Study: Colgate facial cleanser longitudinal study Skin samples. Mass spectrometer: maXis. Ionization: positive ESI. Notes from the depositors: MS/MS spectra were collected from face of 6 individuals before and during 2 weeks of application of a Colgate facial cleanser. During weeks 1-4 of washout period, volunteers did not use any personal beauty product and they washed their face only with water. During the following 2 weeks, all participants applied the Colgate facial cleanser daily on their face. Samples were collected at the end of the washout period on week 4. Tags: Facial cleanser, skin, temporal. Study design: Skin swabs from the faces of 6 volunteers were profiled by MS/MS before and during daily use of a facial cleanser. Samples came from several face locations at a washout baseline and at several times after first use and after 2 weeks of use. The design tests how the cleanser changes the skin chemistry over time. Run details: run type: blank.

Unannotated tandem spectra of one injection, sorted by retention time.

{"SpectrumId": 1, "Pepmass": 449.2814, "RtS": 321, "mz": [95.0848, 163.0679, 205.0845, 225.1133, 232.1326, 245.1776, 291.1943, 302.1788, 316.2050, 433.2978, 447.2355, 447.2676, 447.3712, 449.2833], "intensity": [27, 25, 27, 28, 34, 30, 31, 25, 29, 44, 58, 95, 26, 100]}

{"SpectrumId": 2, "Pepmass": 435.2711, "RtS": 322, "mz": [125.1003, 145.0973, 147.1174, 161.0903, 166.1294, 205.1217, 207.1432, 249.1448, 253.2154, 277.2155, 401.3001, 416.2938, 418.2650, 435.2756], "intensity": [15, 16, 15, 15, 16, 17, 15, 26, 17, 23, 15, 18, 25, 100]}

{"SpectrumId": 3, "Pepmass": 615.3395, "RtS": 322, "mz": [99.0464, 232.1483, 253.1396, 281.1393, 329.1917, 335.2202, 399.2651, 427.2340, 561.3469, 579.3228, 595.3375, 597.3228, 612.3243, 613.3195], "intensity": [37, 42, 100, 45, 37, 53, 36, 96, 45, 36, 41, 90, 44, 93]}

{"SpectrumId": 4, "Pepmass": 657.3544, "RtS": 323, "mz": [161.0963, 179.1059, 227.1280, 233.1760, 245.1449, 337.1014, 339.1097, 415.2298, 469.2389, 502.3189, 621.3220, 639.3203, 655.3622, 657.3642], "intensity": [36, 42, 100, 51, 58, 60, 60, 46, 95, 35, 51, 35, 44, 63]}

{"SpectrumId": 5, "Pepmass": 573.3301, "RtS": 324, "mz": [189.1114, 213.1088, 227.1300, 261.1088, 337.1076, 367.2142, 385.2256, 401.2213, 415.2271, 537.3091, 555.3148, 556.3159, 571.3292, 571.3763], "intensity": [63, 29, 100, 39, 93, 35, 74, 45, 47, 24, 43, 30, 37, 26]}

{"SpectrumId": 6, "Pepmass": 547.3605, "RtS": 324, "mz": [95.0810, 141.1301, 159.1045, 167.1050, 180.1372, 233.0761, 254.1013, 335.2204, 337.1060, 338.1057, 401.2294, 545.2730, 545.3395, 547.3566], "intensity": [15, 9, 11, 12, 11, 16, 11, 14, 100, 16, 16, 13, 61, 36]}

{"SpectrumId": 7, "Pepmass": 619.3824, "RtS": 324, "mz": [136.1243, 227.1263, 228.1318, 255.1558, 300.1728, 321.2004, 337.0994, 399.2683, 429.2591, 503.3058, 599.3379, 617.3592, 617.4037, 619.3842], "intensity": [26, 54, 25, 27, 25, 23, 32, 25, 40, 37, 31, 28, 29, 100]}

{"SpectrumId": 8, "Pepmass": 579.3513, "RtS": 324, "mz": [99.0414, 109.0666, 181.0488, 227.1587, 241.1806, 265.1416, 267.1547, 289.1432, 319.2005, 337.1073, 338.1104, 339.1190, 577.3315, 579.3563], "intensity": [18, 24, 12, 13, 12, 26, 100, 14, 12, 98, 32, 12, 58, 44]}

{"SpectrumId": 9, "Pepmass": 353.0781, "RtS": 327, "mz": [101.0196, 107.0872, 109.1025, 121.1096, 173.2086, 191.1435, 197.0861, 207.1089, 243.2061, 263.2272, 315.1942, 351.2154, 351.2538, 353.0746], "intensity": [18, 16, 16, 19, 19, 22, 17, 23, 18, 17, 30, 31, 21, 100]}

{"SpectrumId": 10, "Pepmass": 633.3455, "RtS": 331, "mz": [227.1273, 319.2242, 320.2292, 337.1057, 338.1071, 631.3515], "intensity": [5, 17, 6, 100, 22, 5]}

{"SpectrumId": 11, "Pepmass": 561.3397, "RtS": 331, "mz": [137.0963, 159.1210, 227.1254, 273.1837, 337.1137, 371.1902, 445.2468, 445.3122, 463.2982, 515.3397, 524.3372, 546.3257, 559.3278, 561.3409], "intensity": [13, 12, 21, 12, 17, 13, 16, 19, 12, 15, 17, 13, 45, 100]}

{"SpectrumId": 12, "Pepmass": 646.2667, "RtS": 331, "mz": [101.0571, 225.1486, 227.1251, 249.1415, 315.1277, 315.1921, 333.2047, 334.2240, 335.2214, 337.1056, 338.1046, 401.2266, 643.3835, 644.3938], "intensity": [11, 11, 11, 10, 17, 16, 32, 12, 12, 100, 11, 11, 11, 10]}

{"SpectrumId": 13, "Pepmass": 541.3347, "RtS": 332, "mz": [165.0909, 165.1274, 189.1129, 227.1310, 247.1689, 352.2204, 353.2302, 355.2541, 369.2265, 399.2329, 523.3676, 524.3379, 539.3221, 541.3329], "intensity": [36, 37, 60, 60, 36, 29, 46, 29, 69, 67, 29, 35, 62, 100]}

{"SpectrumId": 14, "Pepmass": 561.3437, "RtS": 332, "mz": [105.0677, 187.1424, 227.1252, 299.2056, 319.2236, 320.2277, 401.2302, 421.2538, 503.3138, 505.3132, 523.3118, 559.3168, 559.3550, 561.3418], "intensity": [23, 11, 16, 11, 15, 10, 16, 18, 13, 10, 11, 31, 32, 100]}

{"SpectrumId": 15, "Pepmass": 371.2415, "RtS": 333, "mz": [93.0649, 97.0965, 99.0765, 121.1006, 125.0980, 153.0913, 159.0748, 189.1105, 227.1259, 243.1309, 267.2076, 299.1914, 369.2649, 371.2408], "intensity": [8, 8, 6, 6, 13, 10, 7, 25, 10, 6, 13, 7, 7, 100]}

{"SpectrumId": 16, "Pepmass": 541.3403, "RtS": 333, "mz": [93.0679, 109.0994, 143.1070, 149.1001, 189.1109, 199.0967, 199.1495, 227.1276, 293.2151, 369.2274, 399.2305, 523.3216, 539.3218, 539.3491], "intensity": [65, 30, 60, 27, 52, 36, 25, 100, 33, 30, 64, 30, 33, 33]}

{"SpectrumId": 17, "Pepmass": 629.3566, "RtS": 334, "mz": [175.0990, 227.1275, 253.1441, 254.1423, 271.1525, 333.1985, 337.1047, 423.2274, 433.2299, 441.2434, 593.3413, 611.3347, 627.3051, 627.3820], "intensity": [37, 100, 41, 29, 27, 40, 37, 38, 31, 40, 69, 40, 37, 57]}

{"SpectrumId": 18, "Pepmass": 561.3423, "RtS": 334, "mz": [163.0742, 169.1006, 189.1140, 195.1133, 227.1293, 265.1031, 293.1991, 371.2299, 444.2363, 540.0287, 541.3264, 543.3217, 559.3287, 559.3431], "intensity": [39, 35, 43, 36, 71, 31, 31, 33, 42, 31, 73, 33, 86, 100]}

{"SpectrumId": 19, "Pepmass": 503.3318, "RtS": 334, "mz": [107.0848, 123.0762, 149.0602, 158.0866, 177.1599, 193.0861, 234.1396, 247.1320, 343.2328, 361.2354, 483.3148, 487.3377, 501.3123, 503.3285], "intensity": [8, 8, 10, 8, 8, 9, 9, 9, 8, 10, 11, 10, 37, 100]}

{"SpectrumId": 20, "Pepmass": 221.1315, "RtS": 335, "mz": [91.0575, 106.0714, 133.0995, 143.0875, 165.0682, 184.0673, 203.1710, 206.1130, 221.1302], "intensity": [7, 8, 5, 20, 4, 5, 5, 9, 100]}

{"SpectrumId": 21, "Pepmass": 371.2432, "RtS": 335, "mz": [95.0821, 107.0829, 109.1004, 121.0622, 173.1373, 207.0923, 209.1492, 219.1689, 227.1238, 239.1642, 269.2177, 307.1271, 313.0725, 371.2465], "intensity": [15, 12, 12, 15, 13, 12, 12, 15, 19, 12, 15, 13, 14, 100]}

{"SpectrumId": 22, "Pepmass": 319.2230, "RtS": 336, "mz": [109.0967, 123.0803, 147.1189, 164.0745, 181.0811, 211.1084, 212.0595, 259.1666, 271.1551, 279.1998, 299.2559, 300.2674, 317.2041, 319.2239], "intensity": [10, 16, 13, 10, 14, 12, 13, 10, 15, 11, 16, 13, 14, 100]}

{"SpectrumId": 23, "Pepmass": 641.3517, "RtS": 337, "mz": [163.1136, 171.1000, 189.1271, 227.1262, 295.2249, 397.2218, 398.2172, 453.2437, 454.2464, 623.3355, 624.3447, 625.3891, 639.3544, 639.4068], "intensity": [36, 26, 13, 100, 17, 46, 18, 41, 13, 73, 35, 17, 27, 23]}

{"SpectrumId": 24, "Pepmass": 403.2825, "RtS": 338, "mz": [159.1152, 161.1005, 164.1445, 171.1151, 193.1225, 215.1236, 217.1815, 223.1038, 249.0649, 307.1627, 339.1943, 385.2676, 401.2681, 403.2827], "intensity": [5, 5, 5, 6, 6, 6, 4, 5, 6, 5, 5, 13, 6, 100]}

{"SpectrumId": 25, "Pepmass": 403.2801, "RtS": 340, "mz": [101.1016, 111.0798, 161.0942, 209.1556, 224.1204, 261.2151, 315.2281, 343.2148, 366.2646, 385.2736, 386.2665, 401.2319, 401.2684, 403.2787], "intensity": [4, 5, 4, 4, 6, 6, 4, 4, 5, 7, 5, 6, 20, 100]}

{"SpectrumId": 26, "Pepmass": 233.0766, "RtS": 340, "mz": [154.1225, 215.1770, 216.1896, 233.0767], "intensity": [14, 7, 11, 100]}

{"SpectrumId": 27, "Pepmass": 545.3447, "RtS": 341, "mz": [171.1200, 183.1403, 201.1310, 227.1368, 249.0640, 285.0623, 317.1752, 417.2401, 467.3023, 487.3015, 529.3571, 543.2782, 543.3334, 545.3465], "intensity": [12, 10, 11, 17, 11, 11, 10, 10, 19, 12, 10, 15, 57, 100]}

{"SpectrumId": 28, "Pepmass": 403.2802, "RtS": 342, "mz": [93.0665, 101.0703, 107.0825, 173.1341, 190.0982, 276.1529, 283.2818, 307.2321, 383.2604, 385.2742, 386.2784, 401.2288, 401.2756, 403.2805], "intensity": [12, 7, 7, 8, 6, 6, 6, 6, 8, 21, 9, 7, 19, 100]}

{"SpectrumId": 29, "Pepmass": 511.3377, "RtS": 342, "mz": [107.0861, 109.0630, 177.1637, 187.1596, 189.1258, 227.1295, 231.1477, 234.1895, 293.2100, 475.3723, 491.2914, 493.3169, 509.2831, 509.3140], "intensity": [45, 92, 47, 50, 45, 49, 49, 50, 90, 100, 58, 61, 75, 74]}

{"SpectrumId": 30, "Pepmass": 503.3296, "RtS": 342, "mz": [133.0984, 139.0793, 151.1137, 179.1131, 195.1735, 255.2112, 269.1483, 301.1737, 317.1675, 331.1932, 488.3430, 501.2766, 501.3040, 503.3297], "intensity": [10, 23, 10, 15, 9, 9, 12, 10, 11, 10, 11, 37, 39, 100]}

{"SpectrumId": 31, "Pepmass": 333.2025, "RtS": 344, "mz": [149.0614, 163.0787, 180.1752, 187.1455, 189.1638, 190.0892, 220.2086, 221.1082, 255.2295, 287.2376, 297.2425, 315.2115, 331.1700, 333.2019], "intensity": [15, 14, 9, 7, 7, 13, 9, 8, 8, 8, 7, 8, 9, 100]}

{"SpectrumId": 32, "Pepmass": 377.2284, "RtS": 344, "mz": [110.0662, 111.0821, 125.0932, 181.1262, 189.1140, 207.1252, 236.1436, 249.1829, 263.2362, 268.1516, 273.1134, 299.2637, 375.2285, 377.2293], "intensity": [24, 48, 29, 25, 23, 30, 37, 26, 32, 23, 40, 26, 36, 100]}

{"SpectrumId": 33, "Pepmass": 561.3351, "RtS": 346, "mz": [143.1050, 166.0913, 167.0694, 190.1013, 193.1594, 273.1434, 345.2000, 345.2289, 351.1314, 361.2006, 475.2833, 558.3320, 559.3231, 561.3308], "intensity": [17, 14, 15, 17, 20, 16, 24, 15, 15, 16, 15, 19, 58, 100]}

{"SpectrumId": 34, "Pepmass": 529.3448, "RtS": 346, "mz": [107.0898, 123.0764, 127.0748, 137.0936, 143.1056, 156.1471, 177.1091, 201.1622, 229.1477, 293.2089, 329.2036, 471.2983, 527.3291, 529.3459], "intensity": [23, 24, 37, 24, 33, 26, 22, 34, 27, 24, 23, 30, 60, 100]}

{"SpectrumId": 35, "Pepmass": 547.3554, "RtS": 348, "mz": [99.0802, 104.1090, 111.0805, 181.0909, 183.0922, 184.1223, 189.1313, 233.1123, 259.1666, 267.1603, 531.2852, 544.3309, 545.3452, 547.3599], "intensity": [16, 12, 15, 13, 12, 14, 12, 13, 13, 17, 16, 15, 100, 85]}

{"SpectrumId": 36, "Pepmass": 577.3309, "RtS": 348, "mz": [99.0792, 227.1548, 275.1237, 317.2064, 331.1844, 335.2215, 419.2479, 450.2180, 473.2441, 557.3384, 559.3480, 574.3380, 575.3328, 577.3280], "intensity": [29, 16, 38, 14, 23, 17, 18, 15, 18, 14, 18, 23, 48, 100]}

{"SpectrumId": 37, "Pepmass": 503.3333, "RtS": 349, "mz": [149.0968, 177.0982, 262.1381, 283.1636, 291.1704, 313.2130, 331.1827, 387.2487, 445.2825, 485.3280, 486.3362, 487.3313, 501.2985, 503.3283], "intensity": [16, 14, 13, 14, 13, 13, 12, 46, 13, 23, 13, 12, 38, 100]}

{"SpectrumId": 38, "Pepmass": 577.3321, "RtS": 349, "mz": [149.0602, 151.1044, 159.1152, 221.1744, 265.1452, 275.1219, 304.1754, 305.1726, 361.1928, 369.2202, 574.3468, 575.3124, 575.3542, 577.3351], "intensity": [37, 18, 22, 18, 20, 31, 27, 19, 23, 19, 32, 34, 90, 100]}

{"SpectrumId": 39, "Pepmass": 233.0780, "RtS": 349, "mz": [95.0841, 121.0991, 163.1174, 198.1042, 217.1394, 217.9550, 233.0753], "intensity": [11, 10, 10, 6, 8, 7, 100]}

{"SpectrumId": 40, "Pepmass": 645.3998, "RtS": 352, "mz": [176.1181, 191.0672, 273.1713, 295.1671, 337.1104, 338.1119, 449.3135, 461.2896, 483.3134, 627.4393, 629.3776, 643.3469, 643.3932, 645.4021], "intensity": [18, 21, 18, 23, 30, 22, 26, 17, 20, 22, 19, 27, 55, 100]}

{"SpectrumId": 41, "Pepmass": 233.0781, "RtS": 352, "mz": [139.1131, 177.1104, 198.8770, 233.0780], "intensity": [6, 4, 2, 100]}

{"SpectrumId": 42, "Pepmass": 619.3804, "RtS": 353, "mz": [209.1114, 337.1060, 425.3163, 429.2462, 430.2522, 461.2463, 540.0087, 599.3866, 600.3616, 616.3457, 616.3791, 617.3102, 617.3626, 619.3759], "intensity": [39, 35, 36, 29, 35, 43, 31, 36, 37, 39, 37, 69, 72, 100]}

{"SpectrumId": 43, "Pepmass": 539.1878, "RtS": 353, "mz": [147.1164, 151.1154, 163.1131, 165.0694, 183.1046, 231.1382, 294.2145, 297.2038, 347.1036, 498.4947, 520.3586, 521.3668, 537.3316, 539.1909], "intensity": [29, 20, 19, 19, 34, 25, 18, 25, 22, 19, 19, 20, 47, 100]}

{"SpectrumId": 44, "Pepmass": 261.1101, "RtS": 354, "mz": [151.1115, 173.1320, 176.0746, 187.0940, 200.9979, 215.1330, 233.0959, 243.2070, 244.1994, 245.1462, 261.1064], "intensity": [5, 9, 13, 8, 4, 9, 6, 7, 10, 10, 100]}

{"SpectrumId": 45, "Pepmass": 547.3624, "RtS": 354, "mz": [107.0914, 125.1003, 131.0863, 191.1548, 199.1483, 239.1514, 251.1232, 323.1775, 335.2283, 360.2089, 448.2715, 530.3842, 545.3489, 547.3573], "intensity": [13, 14, 15, 12, 12, 15, 12, 13, 13, 12, 18, 12, 83, 100]}

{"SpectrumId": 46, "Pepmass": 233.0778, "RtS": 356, "mz": [95.0864, 99.0421, 99.0786, 139.1131, 173.1371, 181.0137, 230.9949], "intensity": [100, 44, 54, 69, 45, 39, 20]}

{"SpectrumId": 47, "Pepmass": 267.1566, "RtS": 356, "mz": [93.0634, 95.0837, 97.0996, 133.0992, 153.0889, 191.1082, 195.1245, 208.1330, 231.1760, 231.2157, 232.1480, 249.1436, 250.1440, 267.1552], "intensity": [10, 12, 10, 10, 10, 11, 8, 10, 11, 7, 7, 14, 10, 100]}

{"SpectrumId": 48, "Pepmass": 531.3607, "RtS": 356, "mz": [107.0870, 123.0878, 227.1290, 233.0762, 285.1389, 351.1369, 413.2657, 415.2743, 473.3264, 511.3112, 528.3455, 529.2725, 529.3564, 531.3618], "intensity": [11, 10, 15, 20, 10, 12, 15, 12, 14, 10, 12, 26, 74, 100]}

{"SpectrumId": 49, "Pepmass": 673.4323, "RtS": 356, "mz": [147.1147, 197.0938, 227.1348, 264.1265, 335.1831, 341.2102, 365.1393, 379.2527, 403.2502, 417.2625, 466.3284, 467.3083, 485.3265, 671.4093], "intensity": [25, 27, 22, 21, 21, 31, 37, 34, 32, 21, 24, 36, 100, 87]}

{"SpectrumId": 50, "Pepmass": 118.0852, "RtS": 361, "mz": [91.0532, 118.0862], "intensity": [14, 100]}

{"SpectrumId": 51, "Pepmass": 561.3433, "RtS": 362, "mz": [293.2169, 309.1852, 345.1993, 370.2547, 373.2223, 387.2458, 419.2346, 465.3481, 545.3683, 558.4664, 559.3265, 559.3635, 559.3997, 561.3399], "intensity": [13, 10, 26, 10, 11, 15, 20, 13, 10, 12, 27, 22, 12, 100]}

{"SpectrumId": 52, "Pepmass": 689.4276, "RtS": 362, "mz": [179.1032, 337.2083, 405.2721, 465.3009, 483.3125, 503.3280, 653.3976, 654.4085, 671.4104, 672.4248, 673.4292, 687.3890, 687.4484, 689.4324], "intensity": [25, 27, 28, 60, 98, 25, 36, 29, 39, 30, 47, 60, 45, 100]}

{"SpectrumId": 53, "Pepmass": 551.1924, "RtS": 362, "mz": [105.0361, 149.0586, 150.0624, 193.0842, 341.1001, 342.1039, 385.1197, 385.1401, 548.3571, 549.3255, 549.3882], "intensity": [7, 100, 8, 61, 36, 6, 4, 5, 5, 7, 9]}

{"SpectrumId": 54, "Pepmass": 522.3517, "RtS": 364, "mz": [95.0450, 104.1062, 119.0854, 127.1086, 147.1165, 184.0698, 202.1063, 216.1310, 234.1131, 264.1363, 505.3083, 519.3278, 520.3328, 522.3488], "intensity": [38, 49, 76, 72, 59, 38, 39, 38, 37, 46, 38, 55, 62, 100]}

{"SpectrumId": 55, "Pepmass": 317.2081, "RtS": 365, "mz": [105.0359, 121.8346, 148.1252, 149.0605, 152.0665, 173.1129, 183.0844, 207.1771, 228.1402, 239.2356, 254.2435, 298.2035, 299.2066, 317.2072], "intensity": [6, 2, 5, 26, 5, 6, 3, 6, 7, 6, 4, 5, 6, 100]}

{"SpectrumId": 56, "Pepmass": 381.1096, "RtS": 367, "mz": [109.1051, 127.1023, 191.1503, 197.0778, 205.0863, 238.1591, 245.2110, 247.1711, 257.2280, 279.1849, 280.1583, 312.3196, 325.2186, 381.1113], "intensity": [16, 10, 10, 9, 11, 13, 11, 10, 15, 9, 10, 12, 9, 100]}

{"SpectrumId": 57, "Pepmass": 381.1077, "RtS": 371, "mz": [139.1104, 172.0990, 193.1219, 195.1048, 199.0446, 209.0797, 267.1917, 289.2133, 301.1792, 361.2734, 363.2473, 364.2617, 379.2723, 381.1093], "intensity": [7, 8, 7, 9, 8, 7, 7, 7, 7, 8, 6, 7, 10, 100]}

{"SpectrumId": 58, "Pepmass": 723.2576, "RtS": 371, "mz": [184.0686, 227.1271, 365.1274, 381.1077, 382.1129, 383.1122, 721.4266], "intensity": [14, 4, 9, 100, 10, 5, 6]}

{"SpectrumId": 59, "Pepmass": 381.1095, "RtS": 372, "mz": [93.0725, 123.0785, 141.1339, 164.0671, 164.1495, 200.0546, 224.1705, 261.2353, 315.2348, 328.2480, 349.2025, 379.1700, 379.1962, 381.1069], "intensity": [13, 14, 16, 11, 13, 17, 11, 20, 16, 18, 20, 17, 14, 100]}

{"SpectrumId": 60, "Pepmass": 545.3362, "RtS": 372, "mz": [175.0926, 177.1116, 191.1066, 195.1276, 213.1088, 357.2271, 371.2401, 372.2488, 383.2018, 401.2116, 527.3212, 542.3986, 543.3120, 543.3623], "intensity": [35, 82, 37, 31, 63, 48, 38, 38, 100, 91, 43, 32, 65, 30]}

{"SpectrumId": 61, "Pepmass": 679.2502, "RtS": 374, "mz": [147.1197, 175.1010, 321.1929, 337.1048, 338.1019, 365.1359, 366.1382, 367.1384, 450.2945, 677.3750, 677.4155], "intensity": [4, 6, 5, 35, 5, 100, 13, 4, 5, 6, 6]}

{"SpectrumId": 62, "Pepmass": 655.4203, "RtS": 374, "mz": [163.0738, 164.0779, 243.1013, 295.2226, 361.2350, 365.1353, 449.3148, 467.3039, 469.2908, 469.3442, 636.4031, 653.3798, 653.4212, 655.4219], "intensity": [10, 7, 6, 5, 13, 100, 5, 9, 6, 5, 5, 5, 12, 14]}

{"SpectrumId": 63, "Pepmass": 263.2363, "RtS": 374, "mz": [81.0718, 95.0834, 99.0454, 105.0693, 119.0895, 133.0600, 162.1397, 165.1629, 178.1799, 207.0133, 219.2075, 241.0652, 244.2214, 263.2339], "intensity": [23, 27, 22, 23, 26, 20, 20, 28, 27, 17, 18, 23, 19, 100]}

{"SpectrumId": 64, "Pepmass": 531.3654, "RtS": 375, "mz": [89.0576, 93.0685, 111.0699, 133.0869, 151.1090, 207.0976, 231.1003, 235.1239, 265.1650, 283.1827, 389.2931, 403.2271, 529.3505, 531.3647], "intensity": [27, 14, 15, 16, 14, 19, 17, 13, 12, 18, 12, 14, 100, 51]}

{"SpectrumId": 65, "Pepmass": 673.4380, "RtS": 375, "mz": [145.0973, 177.1114, 227.1230, 247.2043, 269.1516, 291.2319, 361.2280, 467.3179, 485.3231, 487.3173, 659.4269, 670.4187, 671.4262, 671.4980], "intensity": [33, 85, 35, 53, 35, 36, 49, 62, 48, 37, 40, 34, 100, 88]}

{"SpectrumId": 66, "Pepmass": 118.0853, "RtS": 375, "mz": [109.0613, 118.0879], "intensity": [4, 100]}

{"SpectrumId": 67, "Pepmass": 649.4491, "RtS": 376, "mz": [121.0618, 133.0827, 177.1127, 179.1139, 184.0743, 227.1262, 247.1993, 291.2317, 337.1152, 441.2571, 451.3073, 495.2599, 647.3933, 649.4467], "intensity": [4, 10, 5, 4, 24, 4, 9, 4, 6, 4, 6, 5, 6, 100]}

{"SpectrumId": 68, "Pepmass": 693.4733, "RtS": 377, "mz": [89.0606, 133.0872, 177.1122, 184.0749, 247.2106, 291.2367, 337.2631, 407.1989, 467.3278, 477.2309, 507.3162, 691.3985, 691.4539, 693.4756], "intensity": [4, 13, 5, 13, 6, 6, 4, 5, 4, 4, 5, 6, 7, 100]}

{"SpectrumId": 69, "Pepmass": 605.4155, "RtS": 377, "mz": [131.0746, 221.1373, 242.2833, 265.1422, 291.2410, 317.2066, 335.1707, 337.2105, 379.2973, 393.2179, 427.3510, 602.3530, 603.3810, 605.4211], "intensity": [4, 4, 5, 4, 7, 5, 4, 3, 3, 4, 4, 3, 13, 100]}

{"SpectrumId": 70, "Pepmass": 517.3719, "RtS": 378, "mz": [107.0849, 111.0782, 147.1099, 161.1306, 175.1470, 189.1138, 227.1279, 247.2056, 456.3451, 481.3551, 499.3430, 515.3014, 515.3698, 517.3700], "intensity": [6, 4, 4, 3, 5, 5, 3, 4, 4, 6, 5, 7, 21, 100]}

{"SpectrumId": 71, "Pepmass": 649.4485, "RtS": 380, "mz": [133.0865, 145.1005, 175.0981, 184.0730, 193.1203, 247.2072, 265.1591, 291.2298, 337.1078, 361.2012, 453.3428, 613.4213, 647.4080, 649.4512], "intensity": [6, 3, 3, 45, 3, 6, 3, 3, 5, 2, 3, 3, 7, 100]}

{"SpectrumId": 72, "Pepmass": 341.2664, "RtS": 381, "mz": [95.0855, 105.0342, 142.0930, 163.0751, 172.1243, 244.2227, 279.2336, 282.1755, 301.1407, 321.2440, 322.2520, 323.2654, 339.1136, 341.2636], "intensity": [5, 11, 7, 31, 5, 5, 5, 5, 7, 5, 5, 6, 6, 100]}

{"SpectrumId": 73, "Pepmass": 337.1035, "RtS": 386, "mz": [95.0837, 109.1006, 119.0821, 123.0819, 133.0983, 151.0913, 169.0813, 173.1311, 195.1295, 230.0871, 235.1698, 277.2185, 317.2150, 319.2717], "intensity": [47, 45, 100, 48, 48, 41, 45, 70, 49, 43, 44, 64, 46, 41]}

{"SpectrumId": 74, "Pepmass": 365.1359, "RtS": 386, "mz": [147.1205, 149.1300, 175.1343, 181.1602, 189.1098, 195.1287, 196.1248, 250.1906, 251.1702, 275.2076, 307.2249, 363.2496, 363.3043, 365.1355], "intensity": [17, 13, 14, 14, 11, 29, 15, 12, 16, 12, 14, 75, 16, 100]}

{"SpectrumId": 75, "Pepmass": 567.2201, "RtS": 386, "mz": [135.0763, 147.0427, 164.0752, 189.1166, 228.1724, 269.1439, 297.1706, 445.1844, 489.3540, 549.3364, 564.3511, 565.3566, 565.4037, 567.2132], "intensity": [9, 9, 10, 9, 9, 9, 9, 12, 9, 22, 17, 25, 14, 100]}

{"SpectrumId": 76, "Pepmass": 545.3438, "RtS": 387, "mz": [161.1348, 163.0736, 171.1221, 204.0861, 219.1402, 273.1480, 295.2245, 319.2193, 337.1049, 387.2472, 403.2280, 527.3362, 543.3409, 545.3423], "intensity": [13, 16, 18, 13, 13, 17, 14, 16, 13, 16, 15, 13, 25, 100]}

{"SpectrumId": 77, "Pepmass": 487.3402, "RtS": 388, "mz": [82.0724, 103.0763, 175.1028, 187.1484, 193.1590, 207.1389, 399.2625, 425.3524, 449.3290, 451.3141, 469.3469, 485.2807, 485.3265, 487.3370], "intensity": [9, 7, 6, 9, 6, 7, 7, 7, 9, 11, 7, 16, 15, 100]}

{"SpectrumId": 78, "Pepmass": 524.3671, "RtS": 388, "mz": [101.0716, 184.0745, 227.1271, 229.1420, 245.1385, 249.1803, 339.2583, 364.2714, 444.1339, 448.3176, 505.3445, 521.3428, 522.3094, 522.3579], "intensity": [43, 90, 100, 42, 48, 56, 60, 42, 48, 45, 88, 82, 52, 56]}

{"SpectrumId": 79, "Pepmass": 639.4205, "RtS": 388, "mz": [151.1085, 161.1278, 167.1054, 184.0722, 211.1346, 227.1258, 363.2458, 451.3158, 453.3328, 544.4020, 637.3577, 637.4033, 637.4493, 639.4164], "intensity": [15, 14, 13, 15, 17, 15, 16, 14, 15, 13, 20, 23, 14, 100]}

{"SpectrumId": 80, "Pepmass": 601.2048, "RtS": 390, "mz": [95.0838, 133.0863, 233.0782, 234.0815, 291.2211, 381.0912, 381.1248, 382.1004, 583.3486, 598.4528, 599.3560, 599.4011, 599.4247, 601.2058], "intensity": [5, 4, 15, 3, 4, 12, 3, 4, 3, 4, 6, 3, 4, 100]}

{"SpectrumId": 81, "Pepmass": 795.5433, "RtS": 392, "mz": [173.1304, 177.1147, 183.0992, 184.0759, 213.1171, 319.1725, 777.5182, 791.5940, 792.4565, 792.5950, 793.4269, 793.4714, 793.5428, 795.5410], "intensity": [1, 1, 1, 1, 1, 1, 1, 1, 3, 1, 1, 2, 1, 100]}

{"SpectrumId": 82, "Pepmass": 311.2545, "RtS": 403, "mz": [81.0729, 83.0850, 97.0648, 139.1066, 175.1468, 183.1411, 197.1934, 265.1361, 265.2571, 293.2484, 294.2542, 309.1266, 309.1992, 311.2575], "intensity": [4, 4, 5, 4, 5, 6, 4, 4, 6, 12, 5, 4, 5, 100]}

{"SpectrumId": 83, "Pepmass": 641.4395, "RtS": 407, "mz": [137.1325, 229.1562, 241.1581, 253.1916, 325.1981, 337.1052, 417.3075, 435.3280, 453.3367, 623.4347, 624.4369, 639.3959, 639.4461, 641.4451], "intensity": [32, 13, 11, 13, 39, 16, 17, 34, 44, 100, 28, 14, 12, 83]}

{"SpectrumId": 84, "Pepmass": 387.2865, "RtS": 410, "mz": [85.0649, 93.0690, 97.0600, 167.0698, 215.1224, 217.1433, 267.2068, 299.0795, 313.1754, 369.2757, 370.2810, 385.2152, 385.2827, 387.2859], "intensity": [5, 8, 4, 4, 6, 4, 4, 4, 5, 5, 5, 5, 10, 100]}

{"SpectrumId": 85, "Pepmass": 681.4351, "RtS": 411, "mz": [109.0982, 184.0695, 227.1271, 269.1757, 435.3224, 493.3290, 495.3291, 665.4238, 677.4811, 678.4351, 678.4858, 679.4132, 679.4603, 681.4305], "intensity": [3, 8, 4, 3, 5, 4, 4, 3, 10, 5, 10, 12, 12, 100]}

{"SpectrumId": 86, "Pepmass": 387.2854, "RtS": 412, "mz": [171.0972, 174.9684, 210.9453, 225.2169, 307.2635, 333.3109, 349.3078, 353.2694, 367.3024, 369.3098, 371.1691, 371.2434, 371.2863, 387.2867], "intensity": [6, 8, 7, 6, 6, 9, 9, 6, 7, 7, 6, 6, 7, 100]}

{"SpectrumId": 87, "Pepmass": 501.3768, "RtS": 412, "mz": [111.0778, 149.0572, 152.0435, 173.1149, 188.1465, 195.1697, 203.1324, 203.1797, 219.1377, 481.3439, 485.3219, 499.3033, 499.3663, 501.3759], "intensity": [3, 3, 4, 4, 3, 4, 3, 4, 4, 6, 5, 6, 48, 100]}

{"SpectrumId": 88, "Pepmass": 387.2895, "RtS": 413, "mz": [117.0957, 118.9059, 123.0397, 135.1146, 184.0693, 207.1730, 225.0476, 249.0281, 325.2158, 333.2360, 355.2152, 369.2683, 385.2641, 387.2862], "intensity": [6, 6, 6, 5, 5, 4, 4, 7, 5, 7, 5, 6, 6, 100]}

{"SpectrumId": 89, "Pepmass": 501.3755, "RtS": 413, "mz": [121.0996, 204.1461, 223.0630, 227.1317, 273.2228, 285.2216, 305.2399, 317.2088, 355.3035, 484.3615, 498.3654, 499.3000, 499.3754, 501.3764], "intensity": [3, 4, 3, 4, 3, 3, 3, 3, 3, 3, 4, 6, 41, 100]}

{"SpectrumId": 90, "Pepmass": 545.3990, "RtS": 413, "mz": [95.0824, 99.0408, 123.0776, 185.1321, 227.1284, 293.1696, 329.2023, 371.2561, 461.2869, 525.3704, 527.3843, 542.3535, 543.3359, 545.4047], "intensity": [4, 4, 5, 4, 4, 4, 4, 4, 5, 4, 5, 4, 7, 100]}

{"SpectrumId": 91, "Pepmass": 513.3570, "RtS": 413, "mz": [134.0227, 155.0803, 173.1302, 178.1372, 187.1482, 191.1816, 207.1057, 249.1370, 399.2817, 453.3500, 456.3211, 511.3426, 511.3705, 513.3503], "intensity": [13, 13, 18, 13, 22, 15, 14, 14, 15, 25, 16, 19, 18, 100]}
